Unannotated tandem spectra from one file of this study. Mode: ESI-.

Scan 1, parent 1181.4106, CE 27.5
132.0210|4
133.0289|41
135.0445|14
148.0524|8
161.0239|100
162.0273|3
163.0759|3
179.0346|7
365.0887|2
487.1620|3
529.1727|71
530.1763|7
607.2413|14
608.2454|2

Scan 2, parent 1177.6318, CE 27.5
85.0284|4
93.0336|10
119.0494|46
135.0445|35
155.0344|4
161.0238|7
163.0395|94
173.0451|12
179.0345|30
191.0558|93
337.0935|100
338.0968|5
353.0883|61
499.1256|36

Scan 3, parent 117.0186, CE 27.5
71.0127|1
73.0284|100
74.0318|3
99.0078|8
117.0185|19

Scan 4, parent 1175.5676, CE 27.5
81.0335|4
109.0650|3
111.0443|4
122.0365|2
125.0237|5
151.0759|31
191.0710|2
195.0660|100
196.0693|4
205.0869|1
331.1920|23
332.1955|1
357.1197|18
689.3190|13

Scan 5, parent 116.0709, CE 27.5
59.0126|2
71.0127|2
71.0491|1
73.0284|100
99.0078|9
99.9249|15
116.0709|67

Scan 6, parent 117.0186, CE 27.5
73.0284|100
74.0317|3
99.0078|8
99.9248|3
117.0185|15

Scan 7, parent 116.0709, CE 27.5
59.0126|2
71.0127|2
71.0491|1
73.0284|100
99.0078|9
99.9249|15
116.0709|67

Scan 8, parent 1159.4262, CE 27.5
132.0210|3
133.0288|34
134.0360|1
135.0445|9
161.0239|100
162.0272|3
179.0346|6
493.2092|5
535.2194|89
536.2227|7

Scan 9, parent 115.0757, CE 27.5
58.0286|2
59.0127|9
64.0180|3
65.0134|14
70.9212|2
71.0128|6
71.0491|16
72.0444|2
73.0396|57
74.0236|19
89.0136|39
97.0285|3
97.9303|5
115.0757|100

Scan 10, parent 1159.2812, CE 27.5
133.0288|32
135.0444|34
161.0238|86
179.0345|22
271.0252|5
299.0205|5
300.0279|4
314.0440|5
315.0515|10
365.0883|11
449.1091|4
491.1204|100
492.1238|7
623.1625|14

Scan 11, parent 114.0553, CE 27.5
59.0126|1
66.0335|1
71.0127|12
81.0717|1
114.0552|100

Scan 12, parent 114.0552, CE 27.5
66.0337|2
71.0126|1
71.0490|2
72.0077|1
73.0396|11
86.0236|1
87.0076|1
96.0081|1
112.0397|1
114.0552|100

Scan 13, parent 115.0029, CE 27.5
58.0285|1
59.0126|12
70.0808|7
71.0127|100
71.0492|6
72.0160|2
73.0396|6
74.0238|4
85.0287|1
87.0078|6
89.0136|3
97.0288|1
98.0237|2
115.0028|15

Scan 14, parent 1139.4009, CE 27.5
117.0338|12
119.0495|41
132.0210|10
134.0367|18
145.0289|54
158.0368|19
160.0161|30
163.0395|32
173.0603|16
175.0396|27
217.0506|10
365.0883|63
583.1470|100
584.1504|13

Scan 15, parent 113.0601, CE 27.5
55.0177|8
57.0334|27
58.0287|10
68.9946|31
69.0334|17
71.0127|5
71.0239|25
72.0080|22
72.9919|9
84.0206|14
85.0285|100
86.0238|17
95.0128|5
96.0082|25

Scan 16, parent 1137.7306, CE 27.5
81.0335|3
83.0128|3
83.0492|7
101.0235|10
113.0236|5
149.0450|3
161.0450|5
221.0667|2
225.1609|8
451.3300|7
659.4877|2
677.4984|100
678.5016|17
679.5042|2

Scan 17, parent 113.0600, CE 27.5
55.0177|7
57.0334|15
58.0285|5
68.9947|28
69.0336|9
71.0127|6
71.0239|14
72.0080|9
84.0206|7
85.0285|58
86.0237|5
86.0316|3
96.0083|9
113.0600|100

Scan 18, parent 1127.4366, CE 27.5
132.0210|3
133.0288|39
134.0348|1
135.0445|10
161.0239|100
162.0273|3
179.0346|8
477.2144|4
519.2245|79
520.2280|8

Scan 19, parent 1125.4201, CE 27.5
132.0210|2
133.0288|32
134.0329|1
135.0445|8
161.0239|100
162.0272|4
179.0346|7
475.1981|2
477.2137|2
517.2089|42
518.2125|6
519.2241|41
520.2277|3
563.2142|1

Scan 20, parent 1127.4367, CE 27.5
132.0210|3
133.0288|37
134.0359|1
135.0445|10
161.0239|100
162.0272|4
179.0346|7
477.2140|5
519.2245|88
520.2278|10

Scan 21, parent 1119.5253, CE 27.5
85.0284|6
89.0234|38
95.0129|3
97.0285|3
101.0235|19
113.0236|15
119.0342|15
125.0237|23
143.0345|4
161.0450|5
179.0557|40
305.0885|8
323.0989|10
1119.5255|100

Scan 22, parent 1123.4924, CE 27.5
78.9579|66
96.9686|5
150.9791|1
152.9952|68
171.0059|19
227.0330|3
245.0434|80
246.0466|1
253.2177|34
254.2213|2
481.2584|100
482.2617|6
795.2365|1
1123.4921|28

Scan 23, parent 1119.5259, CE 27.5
85.0284|9
87.0078|2
89.0234|32
95.0129|2
101.0235|16
113.0236|15
119.0342|11
131.0346|1
143.0343|4
149.0449|1
161.0451|4
179.0557|27
439.3222|1
1119.5258|100

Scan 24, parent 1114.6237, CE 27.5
78.9579|39
96.9686|7
152.9952|51
171.0059|2
223.0013|7
241.0121|15
279.2335|38
280.2369|2
315.0495|6
595.2900|100
596.2938|8

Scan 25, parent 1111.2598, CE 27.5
135.0445|17
151.0030|6
178.9989|4
179.0345|17
191.0558|33
243.0303|5
255.0302|14
271.0253|29
300.0281|62
301.0354|28
353.0883|45
515.1208|8
595.1314|100
596.1349|9

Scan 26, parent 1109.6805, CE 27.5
83.0492|5
85.0284|17
109.0651|11
163.1124|7
207.1026|51
225.1133|15
235.0825|7
253.0933|12
277.2178|100
278.2214|6
301.2180|12
387.2550|54
721.4187|57
722.4232|7

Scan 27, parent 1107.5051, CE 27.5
97.0286|1
123.0808|1
127.0758|3
191.0711|18
205.0869|13
206.0930|1
221.0822|3
313.1819|4
331.1923|100
332.1957|8
349.2029|20
350.2059|2
373.2027|4
391.2139|3

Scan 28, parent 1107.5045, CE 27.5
97.0285|1
127.0757|2
191.0711|19
205.0868|14
206.0932|1
221.0822|2
313.1821|3
331.1922|100
332.1956|7
347.1873|1
349.2027|23
350.2058|1
373.2027|4
391.2140|3

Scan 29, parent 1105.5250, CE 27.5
83.0128|9
89.0234|15
101.0235|33
113.0236|16
161.0242|10
161.0450|11
179.0346|17
191.0711|16
194.0582|13
205.0869|10
209.0818|17
331.1923|100
332.1956|9
357.1929|9

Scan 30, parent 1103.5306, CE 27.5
85.0285|5
89.0234|29
95.0129|2
97.0286|3
101.0235|17
113.0236|13
119.0342|13
125.0237|22
143.0343|4
161.0451|4
179.0558|30
305.0883|7
323.0991|8
1103.5310|100

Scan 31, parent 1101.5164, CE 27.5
85.0285|46
87.0077|6
89.0234|17
95.0129|18
99.0078|11
101.0235|12
113.0236|87
143.0344|11
161.0450|31
179.0559|15
439.3231|5
957.4725|100
958.4758|16
1101.5170|22

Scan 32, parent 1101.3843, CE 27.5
132.0210|4
133.0289|45
134.0373|4
135.0445|50
147.0446|5
159.0447|3
161.0239|88
162.0272|3
179.0346|37
215.0715|2
493.1153|3
511.1262|4
553.1364|100
554.1396|11

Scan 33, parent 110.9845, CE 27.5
78.9579|100
83.0129|1
110.9845|4

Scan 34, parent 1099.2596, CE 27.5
117.0337|5
125.0237|5
132.0209|16
134.0366|68
149.0602|7
160.0161|71
175.0396|80
193.0503|50
202.0270|6
217.0505|12
301.0723|11
379.1041|100
380.1076|5
505.1365|25

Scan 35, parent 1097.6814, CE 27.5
78.9579|16
80.9642|1
152.9954|2
168.0426|3
224.0694|9
242.0801|2
279.2335|89
280.2370|6
504.3108|100
505.3141|8
578.3485|4
579.2816|3

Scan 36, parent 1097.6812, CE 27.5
78.9579|5
152.9952|1
168.0427|1
224.0694|1
242.0800|3
279.2334|100
280.2368|6
504.3106|82
505.3139|7
578.3483|5

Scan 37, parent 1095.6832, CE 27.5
81.0335|3
83.0128|3
83.0492|7
85.0284|3
101.0235|10
113.0236|5
161.0450|6
225.1609|9
331.1769|5
373.1875|7
451.3300|7
659.4875|3
677.4984|100
678.5014|15

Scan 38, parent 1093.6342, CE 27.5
89.0234|10
101.0235|13
113.0236|7
121.0651|10
125.0237|6
235.0825|10
277.2178|46
289.2182|5
305.0886|4
397.1359|100
398.1393|5
415.1466|32
417.2661|14
675.3608|9

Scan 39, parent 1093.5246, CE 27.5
83.0128|4
85.0285|8
89.0235|8
101.0235|13
113.0236|15
161.0451|4
331.1923|11
333.2078|4
349.2029|11
477.2505|59
478.2535|4
495.2617|8
537.2717|100
538.2751|8

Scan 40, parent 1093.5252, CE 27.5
85.0284|10
89.0234|8
97.0285|9
101.0235|18
113.0236|21
161.0450|16
315.1973|7
331.1923|23
333.2079|31
349.2028|24
477.2503|47
495.2614|25
537.2715|100
538.2751|11

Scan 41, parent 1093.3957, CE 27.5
93.0336|9
95.0493|9
119.0495|22
147.0447|13
163.0396|17
195.0814|96
281.0309|11
331.1923|9
349.2028|7
477.1204|37
477.2494|9
537.1417|100
537.2639|14
538.1448|11

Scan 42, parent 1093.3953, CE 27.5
109.0286|2
132.0210|4
133.0288|50
134.0372|4
135.0445|54
147.0446|6
159.0447|4
161.0239|98
162.0273|3
179.0346|42
215.0715|2
493.1152|3
553.1364|100
554.1396|11

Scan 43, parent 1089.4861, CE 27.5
78.9579|8
110.9844|4
167.0109|2
185.0216|3
279.2334|100
280.2368|5
447.2525|27
448.2556|2
921.4669|3
1089.4871|30

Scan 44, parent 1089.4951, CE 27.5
83.0113|16
85.0269|13
101.0219|52
113.0219|38
149.0451|14
161.0222|27
161.0434|31
191.0710|27
205.0868|21
313.1817|100
329.1768|24
347.1871|37
475.2351|54
535.2607|72

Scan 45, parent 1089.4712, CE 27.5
122.0366|7
149.0240|12
150.0317|36
165.0553|36
166.0267|14
181.0504|17
189.1283|22
195.0662|17
205.0870|16
313.1818|100
314.1850|7
417.1565|21
565.2097|29
613.2310|50

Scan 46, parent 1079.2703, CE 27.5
93.0336|4
117.0338|8
134.0367|89
135.0453|4
149.0603|6
173.0452|7
179.0347|4
191.0559|13
193.0504|90
194.0536|3
353.0887|5
367.1041|100
368.1076|6
529.1364|4

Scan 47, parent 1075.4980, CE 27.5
75.0077|3
85.0285|27
89.0234|4
95.0129|4
99.0078|6
111.0079|5
113.0236|24
131.0343|7
139.0031|5
503.3391|9
599.3603|5
617.3708|3
943.4573|7
1075.4991|100

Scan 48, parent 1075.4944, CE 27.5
83.0492|5
99.0443|19
317.2132|11
335.2231|3
417.2659|25
496.1400|6
497.1452|3
511.1639|5
512.1708|2
544.1615|3
571.1851|2
599.2172|11
657.2224|5
1075.4954|100

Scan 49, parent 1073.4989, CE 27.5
97.0285|7
101.0234|4
109.0286|4
113.0236|4
203.0559|8
285.1866|13
287.2023|5
313.1815|37
331.1921|100
332.1957|7
345.2077|17
373.2027|87
374.2059|8
403.2132|6

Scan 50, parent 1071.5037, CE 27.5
85.0285|47
87.0078|3
89.0234|10
95.0129|18
99.0079|3
101.0235|2
113.0236|89
131.0343|2
143.0344|4
161.0451|21
439.3229|3
927.4619|100
928.4653|14
1071.5046|20

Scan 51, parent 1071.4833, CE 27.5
85.0285|3
97.0285|29
107.0494|2
109.0286|5
123.0445|2
165.0553|9
219.1390|2
311.1659|100
312.1694|7
329.1764|40
330.1792|3
335.1656|2
353.1764|13
371.1871|8

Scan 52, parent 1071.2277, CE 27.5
97.0285|1
125.0237|3
132.0210|3
133.0288|38
134.0373|2
135.0445|40
136.0477|1
161.0239|100
162.0273|3
179.0346|24
365.0883|11
449.1098|4
491.1204|98
492.1240|7

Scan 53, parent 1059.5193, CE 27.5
87.0077|9
93.0336|51
105.0337|10
133.0288|62
134.0370|12
135.0445|28
137.0238|9
173.0452|20
177.0190|27
178.0268|15
191.0559|43
867.4556|11
885.4661|12
1059.5194|100

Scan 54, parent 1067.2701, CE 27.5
85.0284|5
108.0208|33
109.0289|6
121.0287|14
135.0445|34
152.0109|65
179.0346|33
191.0558|64
353.0884|77
354.0917|5
429.1044|20
515.1207|7
551.1417|100
552.1452|10

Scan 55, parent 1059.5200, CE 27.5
85.0285|5
87.0078|7
93.0336|50
111.0444|5
133.0289|18
134.0370|4
135.0445|45
173.0452|10
177.0190|5
179.0347|9
191.0559|37
351.0730|6
867.4558|12
1059.5197|100

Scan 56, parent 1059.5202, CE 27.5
85.0285|18
93.0337|14
191.0560|100
277.2180|9
283.1349|18
309.1505|18
327.1605|9
353.1403|12
825.4457|7
867.4565|61
868.4590|10
885.4666|10
1041.5103|13
1059.5201|24

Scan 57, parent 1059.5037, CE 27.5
83.0127|2
85.0284|12
89.0234|12
95.0129|4
99.0078|4
111.0079|5
113.0236|13
131.0343|6
139.0031|3
149.0450|7
439.3226|3
469.3346|2
487.3441|7
1059.5048|100

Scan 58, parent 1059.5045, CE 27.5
85.0285|27
87.0077|1
89.0234|3
95.0129|9
99.0078|39
101.0235|2
113.0236|44
114.0271|1
131.0342|3
161.0451|3
191.0559|13
439.3224|1
927.4603|1
1059.5045|100

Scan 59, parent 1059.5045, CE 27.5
85.0284|24
89.0234|5
95.0129|4
99.0078|5
111.0079|4
113.0236|20
131.0343|6
139.0030|3
439.3223|3
487.3444|8
583.3649|5
601.3760|2
927.4612|6
1059.5044|100

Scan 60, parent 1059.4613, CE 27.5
122.0366|10
136.0160|10
149.0238|16
150.0317|43
151.0396|12
165.0553|36
181.0503|9
189.1283|23
195.0660|19
205.0869|16
313.1817|100
387.1458|20
535.1985|27
583.2198|47

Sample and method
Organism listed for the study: Solidago canadensis
Mass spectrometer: Q Exactive
Study: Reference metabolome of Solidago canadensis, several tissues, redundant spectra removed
